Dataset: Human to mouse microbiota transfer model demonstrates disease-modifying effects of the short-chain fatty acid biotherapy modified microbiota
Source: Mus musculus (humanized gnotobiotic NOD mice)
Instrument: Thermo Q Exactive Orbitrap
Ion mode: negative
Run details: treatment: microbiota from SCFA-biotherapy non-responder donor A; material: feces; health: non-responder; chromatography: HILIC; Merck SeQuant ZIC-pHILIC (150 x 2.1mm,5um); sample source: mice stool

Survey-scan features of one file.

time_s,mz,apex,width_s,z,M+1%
483,170.046,4.3e5,7,-,-
483,320.113,4.0e5,17,-,-
483,357.082,4.0e5,5,-,-
483,280.118,3.8e5,13,-,-
483,267.123,3.3e5,8,-,-
484,258.145,1.7e6,54,-,-
484,152.986,6.8e5,12,-,-
484,130.087,6.4e5,32,-,-
484,373.112,5.1e5,57,-,-
484,376.151,5.1e5,10,-,-
484,356.134,4.7e5,22,-,-
484,117.019,4.3e5,15,-,-
484,317.033,3.7e5,15,-,-
485,94.980,1.8e6,208,-,-
485,237.124,1.3e6,15,-,-
485,144.045,1.2e6,15,-,-
485,190.033,1.0e6,10,-,-
485,266.090,1.0e6,15,-,-
485,226.108,5.5e5,32,-,-
485,149.072,4.4e5,20,-,-
485,195.077,4.1e5,25,-,-
485,331.151,3.3e5,7,-,-
486,272.077,1.6e6,21,-,-
486,267.098,4.5e5,36,-,-
486,181.098,4.4e5,29,-,-
486,193.017,4.0e5,8,-,-
486,324.127,4.0e5,9,-,-
486,307.129,3.7e5,10,-,-
487,199.072,1.6e6,37,-,-
487,207.039,1.0e6,12,-,-
487,167.046,7.0e5,10,-,-
487,375.155,6.8e5,10,-,-
487,263.023,5.3e5,14,-,-
487,211.097,4.2e5,16,-,-
487,414.112,3.4e5,14,-,-
487,351.107,2.8e5,5,-,-
488,227.067,1.2e6,19,-,-
488,311.104,8.6e5,24,-,-
488,194.046,6.8e5,33,-,-
488,637.307,6.7e5,26,-,-
488,303.144,4.3e5,16,-,-
488,346.094,3.9e5,10,-,-
488,275.091,3.1e5,12,-,-
489,216.060,1.4e6,18,-,-
489,675.388,1.2e6,22,-,-
489,245.012,8.0e5,12,-,-
489,205.035,6.0e5,18,-,-
489,254.114,5.4e5,41,-,-
489,312.127,5.3e5,27,-,-
489,168.030,4.4e5,23,-,-
489,278.102,4.2e5,5,-,-
489,303.108,4.0e5,21,-,-
489,368.099,3.9e5,7,-,-
489,188.002,3.8e5,8,-,-
489,334.093,3.8e5,37,-,-
489,202.595,3.7e5,5,-,-
489,221.103,3.0e5,21,-,-
490,115.040,1.4e6,30,-,-
490,251.023,1.0e6,19,-,-
490,405.250,4.8e5,18,-,-
490,215.103,3.7e5,12,-,-
490,228.051,3.5e5,6,-,-
491,217.091,7.8e5,28,-,-
491,114.068,6.8e5,14,-,-
491,246.043,3.9e5,6,-,-
491,357.118,3.8e5,7,-,-
491,276.054,3.5e5,7,-,-
491,243.098,3.4e5,9,-,-
491,99.020,3.4e5,8,-,-
491,301.092,1.7e6,31,-,-
491,229.144,1.2e6,14,-,-
491,258.062,9.2e5,11,-,-
491,232.047,8.8e5,15,-,-
491,135.045,5.5e5,34,-,-
491,85.029,3.5e5,6,-,-
492,162.056,1.3e6,15,-,-
492,248.093,8.2e5,24,-,-
492,179.082,6.0e5,27,-,-
492,278.115,5.3e5,24,-,-
492,399.083,5.1e5,14,-,-
492,615.391,4.4e5,8,-,-
492,248.114,4.0e5,34,-,-
492,245.103,3.9e5,6,-,-
492,257.114,3.0e5,13,-,-
493,359.098,2.1e6,26,-,-
493,379.175,7.9e5,22,-,-
493,344.133,4.8e5,34,-,-
493,513.328,4.6e5,141,-,-
493,303.087,4.3e5,15,-,-
493,203.083,4.1e5,21,-,-
493,188.064,3.8e5,9,-,-
493,231.098,2.8e5,14,-,-
494,331.082,6.1e5,19,-,-
494,267.018,5.8e5,17,-,-
494,247.061,5.4e5,10,-,-
494,152.071,5.1e5,19,-,-
494,325.140,4.2e5,10,-,-
494,277.217,4.1e5,27,-,-
494,367.149,3.7e5,8,-,-
494,140.035,3.1e5,8,-,-
